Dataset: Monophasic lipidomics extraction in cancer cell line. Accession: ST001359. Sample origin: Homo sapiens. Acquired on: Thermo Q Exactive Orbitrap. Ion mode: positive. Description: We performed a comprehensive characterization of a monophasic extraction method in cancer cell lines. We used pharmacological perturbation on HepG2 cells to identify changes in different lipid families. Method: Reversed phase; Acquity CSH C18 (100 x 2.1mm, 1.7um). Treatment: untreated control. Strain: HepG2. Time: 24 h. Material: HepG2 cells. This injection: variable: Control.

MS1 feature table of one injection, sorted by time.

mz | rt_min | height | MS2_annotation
986.9097 | 14.55 | 1.3e7 |
907.7707 | 14.55 | 1.2e7 |
946.8782 | 14.56 | 8.1e7 |
948.8862 | 14.56 | 1.8e7 |
876.8017 | 14.60 | 4.8e9 | TG 52:2, C55H102O6 [M+NH4]+
902.8157 | 14.60 | 1.9e9 | TG 54:3, C57H104O6 [M+NH4]+
850.7869 | 14.60 | 1.7e9 |
824.7707 | 14.60 | 5.7e7 |
577.5190 | 14.60 | 4.4e7 |
603.5347 | 14.60 | 2.1e7 | C39H71O4+
551.5034 | 14.60 | 9.8e6 |
947.8817 | 14.64 | 5.8e7 |
920.8620 | 14.64 | 3.5e7 |
928.8312 | 14.66 | 1.8e8 | TG 56:4, C59H106O6 [M+NH4]+
960.8939 | 14.70 | 2.6e7 |
934.8780 | 14.70 | 2.3e7 |
998.9097 | 14.70 | 8.2e6 |
864.8022 | 14.71 | 2.1e8 | TG 51:1, C54H102O6 [M+NH4]+
954.8471 | 14.71 | 3.7e7 | TG 58:5, C61H108O6 [M+NH4]+
838.7863 | 14.71 | 2.6e7 | TG 49:0, C52H100O6 [M+NH4]+
869.7573 | 14.73 | 9.7e6 |
933.7878 | 14.73 | 6.4e6 |
890.8170 | 14.75 | 3.4e8 | TG 53:2, C56H104O6 [M+NH4]+
916.8319 | 14.75 | 1.3e8 | TG 55:3, C58H106O6 [M+NH4]+
895.7718 | 14.75 | 1.7e7 |
921.7873 | 14.75 | 7.3e6 |
369.3516 | 14.76 | 5.1e8 | C27H45+
668.6341 | 14.76 | 7.0e7 | CE 18:1, C45H78O2 [M+NH4]+
1019.9512 | 14.76 | 2.3e7 |
386.3778 | 14.76 | 7.0e6 | C27H48N+
980.8630 | 14.79 | 1.2e7 | TG 60:6, C63H110O6 [M+NH4]+
942.8473 | 14.80 | 1.2e7 | TG 57:4, C60H108O6 [M+NH4]+
1006.8790 | 14.80 | 8.7e6 | C65H116NO6+
933.7876 | 14.82 | 6.1e6 |
935.8025 | 14.86 | 1.1e7 |
1000.9256 | 14.88 | 2.5e7 |
909.7868 | 14.88 | 1.9e7 | C57H106O6 [M+Na]+
1014.9419 | 14.88 | 7.8e6 |
930.8470 | 14.90 | 4.4e8 |
974.9098 | 14.90 | 7.7e7 |
988.9256 | 14.90 | 2.0e7 |
946.8755 | 14.90 | 6.5e6 |
945.8569 | 14.90 | 6.0e6 |
904.8326 | 14.91 | 1.3e9 | TG 54:2, C57H106O6 [M+NH4]+
605.5506 | 14.92 | 9.4e6 | C39H74O5 [M+H-H2O]+
878.8182 | 14.93 | 1.3e9 |
948.8939 | 14.93 | 7.4e7 |
852.8022 | 14.93 | 5.5e7 |
956.8627 | 14.95 | 4.4e7 | TG 58:4, C61H110O6 [M+NH4]+
962.9095 | 14.95 | 2.2e7 |
883.7729 | 14.95 | 1.3e7 |
982.8787 | 14.99 | 1.1e7 | TG 60:5, C63H112O6 [M+NH4]+
892.8337 | 15.00 | 4.7e7 | TG 53:1, C56H106O6 [M+NH4]+
866.8184 | 15.02 | 8.2e6 |
944.8635 | 15.04 | 1.6e7 | TG 57:3, C60H110O6 [M+NH4]+
918.8484 | 15.05 | 4.3e7 | TG 55:2, C58H108O6 [M+NH4]+
923.8037 | 15.05 | 6.0e6 |
369.3515 | 15.16 | 3.5e7 | C27H45+
963.8338 | 15.17 | 6.8e6 |
932.8642 | 15.18 | 1.8e8 | TG 56:2, C59H110O6 [M+NH4]+
958.8788 | 15.18 | 8.1e7 | TG 58:3, C61H112O6 [M+NH4]+
1002.9413 | 15.18 | 1.6e7 |
937.8189 | 15.18 | 1.4e7 |
1028.9572 | 15.18 | 6.6e6 |
1016.9569 | 15.18 | 6.1e6 |
984.8941 | 15.19 | 1.1e7 | TG 60:4, C63H114O6 [M+NH4]+
906.8495 | 15.20 | 1.3e8 | TG 54:1, C57H108O6 [M+NH4]+
976.9256 | 15.20 | 1.2e7 |
880.8337 | 15.22 | 1.3e7 | TG 52:0, C55H106O6 [M+NH4]+
911.8041 | 15.22 | 9.4e6 |
946.8815 | 15.32 | 6.2e6 | C60H116NO6+
986.9117 | 15.43 | 1.9e7 | TG 60:3, C63H116O6 [M+NH4]+
960.8967 | 15.44 | 3.0e7 | TG 58:2, C61H114O6 [M+NH4]+
934.8814 | 15.46 | 1.1e7 |
279.1595 | 17.40 | 2.5e7 |
382.8663 | 18.33 | 6.4e6 |
